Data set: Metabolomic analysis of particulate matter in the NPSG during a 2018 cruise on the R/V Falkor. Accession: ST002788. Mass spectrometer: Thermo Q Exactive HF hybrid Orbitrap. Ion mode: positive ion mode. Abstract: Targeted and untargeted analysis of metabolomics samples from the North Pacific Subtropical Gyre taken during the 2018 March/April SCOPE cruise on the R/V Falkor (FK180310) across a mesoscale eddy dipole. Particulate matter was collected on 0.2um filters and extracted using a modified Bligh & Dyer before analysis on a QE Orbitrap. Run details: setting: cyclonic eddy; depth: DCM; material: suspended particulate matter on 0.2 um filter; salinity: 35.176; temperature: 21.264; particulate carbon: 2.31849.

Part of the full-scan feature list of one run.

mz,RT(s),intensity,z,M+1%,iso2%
348.238,739,4.4e4,-,-,-
286.165,739,4.1e4,-,-,-
139.087,739,3.8e4,-,-,-
221.154,739,3.6e4,-,-,-
344.207,739,3.1e4,-,-,-
117.103,739,3.1e4,-,-,-
238.988,740,6.2e4,-,-,-
185.154,740,4.8e4,-,-,-
253.965,740,4.6e4,-,-,-
450.270,740,3.4e4,-,-,-
231.983,741,7.1e4,-,-,-
88.051,741,3.3e4,-,-,-
201.039,742,3.3e4,-,-,-
236.149,743,3.8e4,-,-,-
101.026,743,8.5e4,-,-,-
223.987,743,4.7e4,-,-,-
111.040,743,4.3e4,-,-,-
226.144,743,3.7e4,-,-,-
159.117,743,3.5e4,-,-,-
404.228,743,3.2e4,-,-,-
218.103,744,3.3e4,-,-,-
220.154,744,3.1e4,-,-,-
126.092,744,3.1e4,-,-,-
155.982,745,1.4e5,-,-,-
118.123,745,4.7e4,-,-,-
175.144,748,1.0e5,-,-,-
62.982,748,5.0e4,-,-,-
289.164,748,3.2e4,-,-,-
237.987,749,1.4e5,-,-,-
278.212,749,3.8e4,-,-,-
222.149,749,3.5e4,-,-,-
157.122,749,3.4e4,-,-,-
188.092,749,3.3e4,-,-,-
152.082,749,3.2e4,-,-,-
180.045,750,1.3e5,-,-,-
186.944,750,8.6e4,-,-,-
195.975,750,7.3e4,-,-,-
241.019,750,5.6e4,-,-,-
318.155,750,3.6e4,-,-,-
114.055,750,3.6e4,-,-,-
89.108,751,3.3e4,-,-,-
63.064,752,1.4e5,-,-,-
376.197,752,3.9e4,-,-,-
107.050,752,3.3e4,-,-,-
183.113,752,3.3e4,-,-,-
101.071,753,9.1e4,-,-,-
85.077,753,5.6e4,-,-,-
122.547,753,3.8e4,-,-,-
172.116,753,3.7e4,-,-,-
130.967,753,3.7e4,-,-,-
142.123,753,3.6e4,-,-,-
336.326,753,3.2e4,-,-,-
71.050,754,3.8e4,-,-,-
143.067,755,4.8e4,-,-,-
295.190,755,3.4e4,-,-,-
240.123,755,3.3e4,-,-,-
88.040,756,3.7e4,-,-,-
273.170,756,3.5e4,-,-,-
184.097,756,3.4e4,-,-,-
330.191,756,3.3e4,-,-,-
172.133,758,4.7e4,-,-,-
390.212,758,4.4e4,-,-,-
153.102,758,4.2e4,-,-,-
227.018,758,3.5e4,-,-,-
237.112,758,3.4e4,-,-,-
313.045,759,5.5e4,-,-,-
404.264,759,3.9e4,-,-,-
438.270,759,3.6e4,-,-,-
206.102,760,4.9e4,-,-,-
168.044,760,4.6e4,-,-,-
357.191,760,3.5e4,-,-,-
244.191,761,3.9e4,-,-,-
85.029,761,3.3e4,-,-,-
329.196,761,3.2e4,-,-,-
157.029,762,4.5e4,-,-,-
289.165,762,3.7e4,-,-,-
272.186,762,3.5e4,-,-,-
243.159,763,3.1e4,-,-,-
176.092,764,3.9e4,-,-,-
157.122,764,3.8e4,-,-,-
197.081,764,3.1e4,-,-,-
142.086,764,3.1e4,-,-,-
143.011,765,3.2e4,-,-,-
112.040,766,3.3e4,-,-,-
207.138,767,4.6e4,-,-,-
137.133,767,4.2e4,-,-,-
220.154,767,3.8e4,-,-,-
110.068,767,3.7e4,-,-,-
218.102,767,3.7e4,-,-,-
140.107,767,3.6e4,-,-,-
422.239,768,4.1e4,-,-,-
152.082,768,3.2e4,-,-,-
223.945,768,6.9e4,-,-,-
71.050,768,3.1e4,-,-,-
224.979,769,2.0e5,-,-,-
282.970,769,8.8e4,-,-,-
331.175,769,3.6e4,-,-,-
203.150,770,6.7e4,-,-,-
322.946,770,6.0e4,-,-,-
284.003,770,5.3e4,-,-,-
242.977,770,4.2e4,-,-,-
216.123,770,3.5e4,-,-,-
205.122,770,3.4e4,-,-,-
243.207,770,3.3e4,-,-,-
299.185,770,3.2e4,-,-,-
259.154,770,3.1e4,-,-,-
142.939,771,8.4e4,-,-,-
318.155,771,4.3e4,-,-,-
330.191,771,4.0e4,-,-,-
93.041,771,3.5e4,-,-,-
222.149,771,3.3e4,-,-,-
244.118,771,3.1e4,-,-,-
369.050,772,1.3e5,-,-,-
228.196,772,1.2e5,-,-,-
267.159,772,9.3e4,-,-,-
473.958,772,6.3e4,-,-,-
325.201,772,5.2e4,-,-,-
226.107,772,4.2e4,-,-,-
110.105,772,4.2e4,-,-,-
227.092,772,4.1e4,-,-,-
209.048,773,8.5e4,-,-,-
226.144,773,3.7e4,-,-,-
286.165,773,3.7e4,-,-,-
214.107,773,3.5e4,-,-,-
281.138,773,3.4e4,-,-,-
165.114,774,3.8e4,-,-,-
228.159,774,3.8e4,-,-,-
192.102,774,3.2e4,-,-,-
277.199,775,4.7e4,-,-,-
141.054,775,4.3e4,-,-,-
237.112,775,3.6e4,-,-,-
278.212,775,3.5e4,-,-,-
265.144,775,3.3e4,-,-,-
130.159,776,8.0e4,-,-,-
105.954,776,4.0e4,-,-,-
178.123,777,5.4e4,-,-,-
257.102,777,3.7e4,-,-,-
139.087,777,3.2e4,-,-,-
150.091,778,6.5e4,-,-,-
336.326,778,4.3e4,-,-,-
199.181,778,4.2e4,-,-,-
82.538,779,1.4e5,-,-,-
353.056,779,1.2e5,-,-,-
712.953,779,9.5e4,-,-,-
177.054,779,6.1e4,-,-,-
310.310,779,5.8e4,-,-,-
224.128,779,4.9e4,-,-,-
214.108,779,3.8e4,-,-,-
240.123,779,3.3e4,-,-,-
585.875,779,4.7e4,-,-,-
130.967,779,4.2e4,-,-,-
246.028,779,3.1e4,-,-,-
472.878,780,4.7e4,-,-,-
138.055,780,3.8e4,-,-,-
348.071,780,3.5e4,-,-,-
152.082,780,3.4e4,-,-,-
420.901,781,9.9e4,-,-,-
231.207,781,6.0e4,-,-,-
368.958,781,5.4e4,-,-,-
232.999,781,5.2e4,-,-,-
64.017,781,5.2e4,-,-,-
112.051,781,4.7e4,-,-,-
254.962,781,4.4e4,-,-,-
813.905,781,4.0e4,-,-,-
227.288,781,3.8e4,-,-,-
333.969,782,2.9e5,-,-,-
250.026,782,2.0e5,-,-,-
368.905,782,9.8e4,-,-,-
116.107,783,1.9e5,-,-,-
134.025,783,1.7e5,-,-,-
598.893,783,1.1e5,-,-,-
73.532,783,6.4e4,-,-,-
119.069,783,4.4e4,-,-,-
711.892,784,2.5e5,-,-,-
249.020,784,2.0e5,-,-,-
407.936,784,2.0e5,-,-,-
469.918,784,1.4e5,-,-,-
294.938,784,9.0e4,-,-,-
880.987,784,8.8e4,1,81,-
713.888,784,8.0e4,-,-,-
536.007,784,6.4e4,-,-,-
279.159,784,4.6e4,-,-,-
320.171,784,3.6e4,-,-,-
135.032,785,2.0e5,-,-,-
823.491,785,1.2e5,1,61,-
765.995,785,1.1e5,1,77,-
651.001,785,9.5e4,1,64,-
584.913,785,8.4e4,-,-,-
814.901,785,6.0e4,-,-,-
422.898,785,4.2e4,-,-,-
270.975,785,4.2e4,-,-,-
232.991,786,2.6e5,-,-,-
293.991,786,2.2e5,-,-,-
116.001,786,1.9e5,-,-,-
494.869,786,1.9e5,-,-,-
134.027,786,1.7e5,-,-,-
319.988,786,1.7e5,-,-,-
94.546,786,1.6e5,-,-,-
223.005,786,1.4e5,-,-,-
708.497,786,1.1e5,1,73,-
222.008,786,1.1e5,-,-,-
496.866,786,1.0e5,-,-,-
699.908,786,1.0e5,-,-,-
826.886,786,1.0e5,-,-,-
577.973,786,9.8e4,-,-,-
652.498,786,9.6e4,-,-,-
122.547,786,7.7e4,-,-,-
310.953,786,7.7e4,-,-,-
826.985,786,6.8e4,-,-,-
136.062,786,6.3e4,-,-,-
579.871,786,5.8e4,-,-,-
874.446,786,5.2e4,-,-,-
678.888,786,5.1e4,-,-,-
185.154,786,4.2e4,-,-,-
140.107,786,3.7e4,-,-,-
364.013,787,1.8e5,-,-,-
345.989,787,1.3e5,-,-,-
690.971,787,1.1e5,-,-,-
228.131,787,6.7e4,-,-,-
464.877,787,6.5e4,-,-,-
760.451,787,4.7e4,-,-,-
231.994,787,4.5e4,-,-,-
159.117,787,3.8e4,-,-,-
111.039,788,1.2e5,-,-,-
596.996,789,9.5e4,-,-,-
462.979,789,7.2e4,-,-,-
583.916,789,7.1e4,-,-,-
228.232,789,4.1e4,-,-,-
448.899,789,2.5e5,1,17,34
252.965,789,2.2e5,-,-,-
536.505,789,1.8e5,1,25,-
370.939,789,1.4e5,-,-,-
280.264,789,1.3e5,-,-,-
179.010,789,7.4e4,-,-,-
593.503,789,7.0e4,-,-,-
274.274,789,6.0e4,-,-,-
406.574,789,5.8e4,-,-,-
395.951,789,5.7e4,-,-,-
220.024,789,5.2e4,-,-,-
701.956,789,4.2e4,-,-,-
651.499,790,3.0e5,-,-,-
596.000,790,6.1e4,-,-,-
256.264,790,4.7e4,-,-,-
367.971,791,1.5e5,-,-,-
483.899,791,1.1e5,-,-,-
369.955,791,8.3e4,-,-,-
295.988,791,5.2e4,-,-,-
192.102,791,4.0e4,-,-,-
126.092,791,3.3e4,-,-,-
235.950,792,1.2e5,-,-,-
482.002,792,5.5e4,-,-,-
315.180,792,5.2e4,-,-,-
816.949,792,4.5e4,-,-,-
269.926,792,4.5e4,-,-,-
281.138,792,4.1e4,-,-,-
327.180,792,3.9e4,-,-,-
89.071,793,1.7e5,-,-,-
113.071,793,1.5e5,-,-,-
482.966,793,1.5e5,-,-,-
139.123,793,1.3e5,-,-,-
69.045,793,1.2e5,-,-,-
140.082,793,1.0e5,-,-,-
87.056,793,8.9e4,-,-,-
103.051,793,8.7e4,-,-,-
233.915,793,8.6e4,-,-,-
122.071,793,6.7e4,-,-,-
316.212,794,4.4e4,-,-,-
85.065,794,4.4e4,-,-,-
222.149,794,3.6e4,-,-,-
105.954,795,4.1e4,-,-,-
249.185,796,5.4e4,-,-,-
313.165,796,4.8e4,-,-,-
108.081,796,4.2e4,-,-,-
232.119,796,3.8e4,-,-,-
227.091,796,3.7e4,-,-,-
374.217,796,3.6e4,-,-,-
241.003,797,1.4e5,-,-,-
495.870,797,5.9e4,-,-,-
510.847,797,4.7e4,-,-,-
226.144,797,4.3e4,-,-,-
827.946,798,5.5e4,-,-,-
408.223,798,3.8e4,-,-,-
236.985,799,1.6e5,-,-,-
118.123,799,3.8e4,-,-,-
161.133,799,3.7e4,-,-,-
294.155,799,3.6e4,-,-,-
292.014,800,2.8e5,-,-,-
251.985,800,1.1e5,-,-,-
75.100,800,5.5e4,-,-,-
207.138,800,5.0e4,-,-,-
184.181,800,3.6e4,-,-,-
597.959,801,1.2e5,-,-,-
161.970,801,1.1e5,-,-,-
198.149,801,5.0e4,-,-,-
136.076,801,4.6e4,-,-,-
226.108,801,3.9e4,-,-,-
292.139,801,3.7e4,-,-,-
278.212,801,3.6e4,-,-,-
290.269,801,3.2e4,-,-,-
311.185,802,6.0e4,-,-,-
251.164,802,4.5e4,-,-,-
152.047,802,3.8e4,-,-,-
227.212,802,3.5e4,-,-,-
97.040,803,3.6e4,-,-,-
260.149,803,1.1e5,-,-,-
142.086,803,3.3e4,-,-,-
101.108,803,3.2e4,-,-,-
253.143,804,9.7e4,-,-,-
195.959,804,6.1e4,-,-,-
141.054,804,5.1e4,-,-,-
214.108,804,4.0e4,-,-,-
196.133,804,3.8e4,-,-,-
223.097,805,5.8e4,-,-,-
167.154,805,5.4e4,-,-,-
152.082,805,5.3e4,-,-,-
237.112,805,4.4e4,-,-,-
105.954,805,3.8e4,-,-,-
106.066,806,3.1e4,-,-,-
165.114,808,3.9e4,-,-,-
335.189,808,3.7e4,-,-,-
203.998,809,2.7e5,-,-,-
225.112,809,1.3e5,-,-,-
101.071,809,8.1e4,-,-,-
167.143,809,4.5e4,-,-,-
261.134,809,3.9e4,-,-,-
261.997,809,3.5e4,-,-,-
183.113,809,3.1e4,-,-,-
192.102,812,3.6e4,-,-,-
290.269,812,3.2e4,-,-,-
142.123,813,3.3e4,-,-,-
177.948,814,7.4e4,-,-,-
285.133,814,4.3e4,-,-,-
122.105,814,4.1e4,-,-,-
257.102,814,3.5e4,-,-,-
93.041,814,3.2e4,-,-,-
302.160,815,5.6e4,-,-,-
83.086,815,4.0e4,-,-,-
390.212,815,4.0e4,-,-,-
283.154,817,8.4e4,-,-,-
285.170,817,8.3e4,-,-,-
235.133,817,3.9e4,-,-,-
339.345,817,2.0e5,-,-,-
246.134,817,4.8e4,-,-,-
295.191,817,4.4e4,-,-,-
179.981,818,7.5e4,-,-,-
237.112,818,4.2e4,-,-,-
376.197,818,3.4e4,-,-,-
123.965,819,3.1e4,-,-,-
139.087,820,3.2e4,-,-,-
221.117,821,4.7e4,-,-,-
272.149,821,3.6e4,-,-,-
284.295,822,5.0e4,-,-,-
357.191,822,4.2e4,-,-,-
126.092,822,3.8e4,-,-,-
193.086,822,3.4e4,-,-,-
436.254,823,4.0e4,-,-,-
214.107,823,3.3e4,-,-,-
157.029,823,3.2e4,-,-,-
112.076,824,2.3e5,-,-,-
103.051,824,3.8e4,-,-,-
85.029,824,3.8e4,-,-,-
236.149,826,3.1e4,-,-,-
137.133,827,4.4e4,-,-,-
261.134,828,4.6e4,-,-,-
394.244,829,3.9e4,-,-,-
184.097,829,3.2e4,-,-,-
266.007,829,3.1e4,-,-,-
178.123,829,4.0e4,-,-,-
227.092,830,4.2e4,-,-,-
127.112,833,5.0e4,-,-,-
73.532,833,3.6e4,-,-,-
473.958,834,7.4e4,-,-,-
335.189,834,4.3e4,-,-,-
318.155,834,4.3e4,-,-,-
332.170,834,4.1e4,-,-,-
244.118,834,3.8e4,-,-,-
272.150,834,3.2e4,-,-,-
276.196,835,2.0e5,-,-,-
119.069,835,4.5e4,-,-,-
88.040,835,4.2e4,-,-,-
313.144,835,4.2e4,-,-,-
206.103,835,4.2e4,-,-,-
253.180,835,4.2e4,-,-,-
183.113,835,3.3e4,-,-,-
267.123,835,3.1e4,-,-,-
168.102,836,6.0e4,-,-,-
209.154,836,4.9e4,-,-,-
292.139,836,4.8e4,-,-,-
173.117,836,4.5e4,-,-,-
232.119,836,4.3e4,-,-,-
96.089,836,4.0e4,-,-,-
226.108,836,3.9e4,-,-,-
331.175,836,3.5e4,-,-,-
83.050,837,5.1e4,-,-,-
241.155,837,4.9e4,-,-,-
138.055,837,3.9e4,-,-,-
329.196,837,3.1e4,-,-,-
700.869,838,5.8e4,-,-,-
165.128,838,5.2e4,-,-,-
165.114,838,4.4e4,-,-,-
